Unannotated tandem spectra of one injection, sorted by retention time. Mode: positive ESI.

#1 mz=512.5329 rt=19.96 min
95.0220 34, 242.2500 102, 258.3064 128, 270.3081 1000, 271.3142 330, 288.3185 256, 289.3252 705, 494.5225 58,
495.5321 52, 512.5338 383

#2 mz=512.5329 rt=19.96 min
135.1699 32, 266.3315 48, 284.3535 77, 481.6782 54, 482.7276 153, 493.7208 292, 494.7368 1000

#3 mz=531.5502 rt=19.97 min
102.0929 31, 105.0009 34, 149.0783 31, 170.7996 34, 184.0737 50, 187.0487 31, 259.3140 121, 271.3141 1000,
289.3250 151, 359.0565 49, 368.2417 35, 389.8673 36, 481.4654 32, 484.1716 49

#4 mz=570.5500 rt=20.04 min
121.0910 50, 123.1333 48, 135.1297 89, 137.0845 51, 149.1313 62, 151.1126 36, 172.2056 36, 207.2272 44,
225.1902 436, 254.3077 219, 272.3180 1000, 328.3072 149, 496.5645 116

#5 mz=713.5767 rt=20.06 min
225.2224 41, 273.3022 36, 570.5504 114, 571.5539 136, 572.5569 1000

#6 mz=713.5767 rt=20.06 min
570.5469 115, 571.7314 216, 572.5820 1000

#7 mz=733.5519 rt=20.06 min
120.9668 522, 145.9986 52, 164.0094 1000, 184.0744 157, 225.2226 34, 272.2983 39, 401.2084 36, 419.2197 37,
448.2845 81, 570.5509 844, 592.5329 767, 690.5104 183, 733.5522 45

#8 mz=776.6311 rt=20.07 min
184.0534 34, 385.2483 218, 386.2817 355, 387.3005 287, 390.2870 716, 391.2974 1000, 392.2696 562, 591.5106 169,
635.5773 75, 716.6404 48, 717.5734 85, 758.5233 282

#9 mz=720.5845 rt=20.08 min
184.0744 1000, 185.0780 261, 186.0788 108

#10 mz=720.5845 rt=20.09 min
184.0452 1000, 185.0575 281, 186.0313 109

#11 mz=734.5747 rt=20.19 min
183.9989 1000, 184.9945 140, 593.5193 30, 594.5478 33, 611.4684 279, 691.5143 105, 692.4827 102

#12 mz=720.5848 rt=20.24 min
184.0745 1000, 185.0780 270, 186.0788 106

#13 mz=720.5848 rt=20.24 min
184.0365 1000, 185.0455 341, 186.0386 134

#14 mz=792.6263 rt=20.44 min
184.0145 302, 605.7000 62, 606.6195 50, 607.6172 497, 651.5649 880, 733.4888 520, 734.6879 1000, 749.7596 39,
774.6714 109

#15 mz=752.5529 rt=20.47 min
267.3253 45, 361.3079 69, 362.4004 113, 364.3265 791, 365.3000 1000, 366.3080 441, 387.3465 352, 388.3259 583,
389.3141 410, 390.3467 257, 391.3156 394, 392.3124 258, 611.6469 71, 693.5422 73, 709.5090 67, 733.9217 53,
734.6065 470

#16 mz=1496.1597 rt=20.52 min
733.9728 54, 734.6354 585, 735.6162 920, 736.6035 494, 748.4863 77, 749.6964 147, 750.7043 73, 759.7034 42,
760.6296 555, 761.6116 1000, 762.5914 582, 774.5747 76, 775.6097 150, 776.6094 84, 918.6318 61, 944.6091 76,
945.7300 53, 1437.2091 111

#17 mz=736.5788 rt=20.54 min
184.0744 1000, 185.0779 265, 186.0788 109

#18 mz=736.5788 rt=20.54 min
184.0541 1000, 185.0494 308, 186.0620 133

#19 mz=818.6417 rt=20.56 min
184.0215 629, 578.3774 117, 633.6825 61, 677.5848 94, 759.9496 100, 760.5917 1000

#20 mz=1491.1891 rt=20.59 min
730.6982 61, 731.5875 539, 745.5099 32, 760.5502 843, 774.6234 89, 943.5485 1000

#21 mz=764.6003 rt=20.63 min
184.0744 1000, 185.0781 434, 186.0788 467, 187.0822 102

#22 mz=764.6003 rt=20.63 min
184.0328 1000, 185.0664 496, 186.0529 484, 187.0720 135

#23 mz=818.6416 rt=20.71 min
184.0783 61, 633.6445 441, 677.6754 125, 759.8615 84, 760.6324 1000

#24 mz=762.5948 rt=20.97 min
184.0168 1000, 185.0131 227, 186.0269 63, 506.2401 31, 718.4430 34, 719.4692 59

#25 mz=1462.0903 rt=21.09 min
517.1947 33, 577.5519 1000, 603.6813 851, 713.4618 177, 718.3837 892, 734.0986 220, 743.6566 306, 744.3502 468,
762.4248 240, 887.5405 57, 1162.6996 156

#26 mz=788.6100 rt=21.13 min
184.0134 1000, 184.9996 207, 185.9961 61, 506.3732 41

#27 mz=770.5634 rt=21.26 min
184.0218 191, 627.5229 94, 628.5735 150, 629.5309 1000, 630.1866 43

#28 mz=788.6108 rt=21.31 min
184.0744 1000, 185.0779 209, 186.0786 66

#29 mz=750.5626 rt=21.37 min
184.0743 1000, 185.0780 263, 186.0786 107

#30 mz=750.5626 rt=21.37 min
184.0634 1000, 185.1497 271, 186.1689 70, 364.3977 78, 387.4379 80, 392.4315 67, 609.7145 38, 625.5844 74,
626.6406 221, 627.6894 39, 663.6293 86, 706.7014 89, 707.5251 300, 732.6415 37

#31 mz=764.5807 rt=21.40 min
183.9762 32, 280.3304 37, 378.3246 1000, 387.3250 532, 404.3354 85, 746.6075 151

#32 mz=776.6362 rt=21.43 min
184.0286 1000, 185.0364 257, 186.0277 65, 385.2790 94, 392.3298 295, 652.6155 44, 732.4387 44, 733.5689 119,
758.6857 38, 776.6364 153

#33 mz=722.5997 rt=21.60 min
184.0744 1000, 185.0779 253, 186.0787 102

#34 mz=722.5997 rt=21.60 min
184.0587 1000, 185.0311 266, 186.0683 116

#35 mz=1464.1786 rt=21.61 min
720.6221 1000, 734.6530 120, 744.6107 705, 758.7034 108, 903.8434 38, 927.7380 85, 1405.3181 47

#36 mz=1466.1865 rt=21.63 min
720.5215 1000, 721.5472 505, 722.5848 238, 734.5591 134, 735.6576 57, 744.5476 198, 745.6406 342, 746.5729 924,
759.6094 72, 760.6042 138, 903.8121 67, 928.6499 41, 929.6147 77, 1406.6909 42, 1407.3055 58

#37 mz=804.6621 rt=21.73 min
184.1136 84, 185.1262 96, 186.1982 69, 385.3816 63, 386.3457 166, 387.3505 124, 418.3374 308, 419.4188 455,
420.3468 273, 464.4121 127, 537.8079 71, 605.6368 364, 619.4813 1000, 663.5786 834, 745.5590 753, 746.5773 389,
761.4428 789, 786.6135 193

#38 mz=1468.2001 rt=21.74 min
720.5962 595, 721.6204 985, 722.6613 511, 734.6651 83, 735.6461 141, 736.6671 87, 746.6240 595, 747.6522 1000,
748.6615 562, 760.6166 93, 761.6707 135, 762.6115 114, 903.5859 41, 904.7178 73, 905.6978 62, 930.7585 65,
931.5245 55, 1409.2181 114

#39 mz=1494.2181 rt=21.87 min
745.8162 40, 746.6875 670, 747.6525 1000, 748.6523 547, 760.6705 98, 761.6842 146, 762.7166 106, 929.7516 41,
930.7047 92, 931.7651 48, 1435.2408 57

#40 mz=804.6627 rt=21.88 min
390.2910 1000, 415.3155 572, 619.6483 58, 663.5221 81, 746.6794 41, 786.5973 139

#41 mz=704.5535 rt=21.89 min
95.0864 40, 97.1020 36, 109.1015 38, 184.0744 145, 266.2846 121, 267.2888 151, 268.2932 65, 313.2761 81,
314.2780 153, 315.2820 67, 339.2912 611, 340.2945 1000, 341.2976 613, 364.2639 102, 365.2645 124, 366.2694 65,
674.0068 39

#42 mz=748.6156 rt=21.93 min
184.0602 1000, 185.0355 262, 186.1300 104

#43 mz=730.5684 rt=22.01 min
184.0746 188, 292.3004 43, 293.3048 69, 294.3076 31, 339.2912 621, 340.2944 1000, 341.2974 557, 390.2808 95,
391.2820 130, 392.2847 96, 712.5656 38

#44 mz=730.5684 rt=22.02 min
339.2789 168, 340.2812 222, 341.2848 158, 390.2609 572, 391.2747 1000, 392.2592 592, 712.5312 292

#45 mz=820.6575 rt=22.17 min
184.0661 152, 635.6169 126, 637.6881 36, 665.7684 31, 679.5410 78, 761.5453 640, 762.6507 1000, 777.1176 33,
802.7260 45

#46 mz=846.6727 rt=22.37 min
661.6426 1000, 662.2903 37, 705.6389 270, 786.6013 33, 787.6946 36, 788.6381 366

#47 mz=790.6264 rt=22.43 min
184.0374 1000, 185.0578 214, 186.0634 57

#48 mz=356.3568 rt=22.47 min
128.1229 30, 194.0469 51, 226.1353 43, 281.2608 46, 282.3115 43, 311.3445 48, 320.3488 43, 338.3890 1000

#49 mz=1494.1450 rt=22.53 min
481.7952 56, 604.6835 38, 605.6482 1000, 606.6283 927, 607.5043 366, 706.5551 105, 734.6727 497, 735.4478 48,
746.4532 111, 747.4463 600, 748.5306 116, 760.5901 813, 762.8386 151, 774.7518 313, 803.6182 37, 917.0496 195,
1475.4564 477

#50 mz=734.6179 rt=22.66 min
184.0383 219, 494.2770 53, 537.5638 43, 555.4559 61, 593.5779 1000, 614.6126 41, 636.6568 219

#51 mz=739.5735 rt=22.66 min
164.0962 53, 236.2652 40, 264.3302 452, 265.2975 107, 400.2849 101, 414.3352 40, 483.4084 39, 558.5987 466,
559.6342 345, 560.6578 97, 561.6444 53, 575.8619 38, 576.6685 174, 577.6430 153, 597.6686 38, 615.6056 44,
695.5781 1000, 696.5925 788

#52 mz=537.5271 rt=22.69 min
123.1317 90, 127.0417 169, 141.1502 210, 155.1918 218, 169.1463 203, 183.1557 102, 224.2313 40, 225.2874 307,
239.2159 174, 263.2804 339, 279.9421 49, 281.2452 1000, 282.2650 50, 297.3008 335, 299.3401 157, 519.6027 45,
520.2935 38

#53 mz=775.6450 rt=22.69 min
146.9823 32, 184.0745 1000, 185.0784 149, 186.0779 37, 634.5815 57, 651.5889 105, 677.5502 39

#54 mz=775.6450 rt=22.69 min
184.0070 442, 185.1209 74, 186.1758 72, 386.3503 102, 576.5403 71, 632.6934 223, 633.7811 161, 634.7147 1000,
650.6382 427, 651.7039 606, 677.5782 528, 715.8199 62, 716.7725 269, 717.6470 692, 732.8990 126, 733.6545 405,
739.6975 62, 757.5763 142

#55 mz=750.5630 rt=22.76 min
120.9668 69, 146.9823 35, 164.0091 119, 184.0743 1000, 185.0779 244, 186.0787 112, 439.2255 31, 609.5233 57,
626.5876 36, 707.5028 119

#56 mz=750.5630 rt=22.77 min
184.0061 728, 185.0362 201, 186.1505 67, 364.3234 76, 414.3824 47, 603.7021 88, 604.6372 80, 609.5296 154,
625.7161 164, 626.6168 293, 627.6305 47, 663.4848 50, 707.5223 1000, 732.6063 60

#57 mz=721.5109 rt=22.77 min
184.0361 1000, 185.0214 108, 435.4810 38, 465.3304 33, 481.3000 196, 578.7569 47, 579.6959 95, 580.6461 434,
597.6142 66, 601.5237 232, 623.5999 455, 702.6744 33, 703.7101 63

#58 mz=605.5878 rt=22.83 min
265.1885 49, 299.2354 761, 300.2080 39, 341.3257 175, 346.3538 670, 369.4329 35, 569.6605 50, 570.5830 1000,
587.7719 105, 588.5710 821

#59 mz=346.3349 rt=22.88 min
81.1160 109, 83.0587 54, 97.0487 81, 99.1005 67, 107.0817 60, 109.1230 65, 111.0913 59, 121.0498 243,
135.0782 233, 136.1530 54, 149.0804 138, 150.1637 49, 172.1636 80, 253.2853 78, 254.2518 484, 271.3346 184,
272.2741 1000, 290.2614 45

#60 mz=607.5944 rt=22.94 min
299.3127 153, 300.2610 206, 301.2717 150, 346.3394 131, 347.3859 262, 348.3652 223, 495.4317 160, 551.3359 1000,
571.6573 67, 572.6210 596, 589.5098 121, 590.5649 643

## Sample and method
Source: Homo sapiens
Acquired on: LTQ Orbitrap Velos
Preparation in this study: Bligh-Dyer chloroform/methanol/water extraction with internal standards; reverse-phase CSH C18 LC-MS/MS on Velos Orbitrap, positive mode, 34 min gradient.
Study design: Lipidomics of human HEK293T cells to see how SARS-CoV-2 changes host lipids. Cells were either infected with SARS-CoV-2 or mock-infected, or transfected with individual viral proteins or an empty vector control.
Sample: time: 48 h; strain: HEK293T; material: cells
Title: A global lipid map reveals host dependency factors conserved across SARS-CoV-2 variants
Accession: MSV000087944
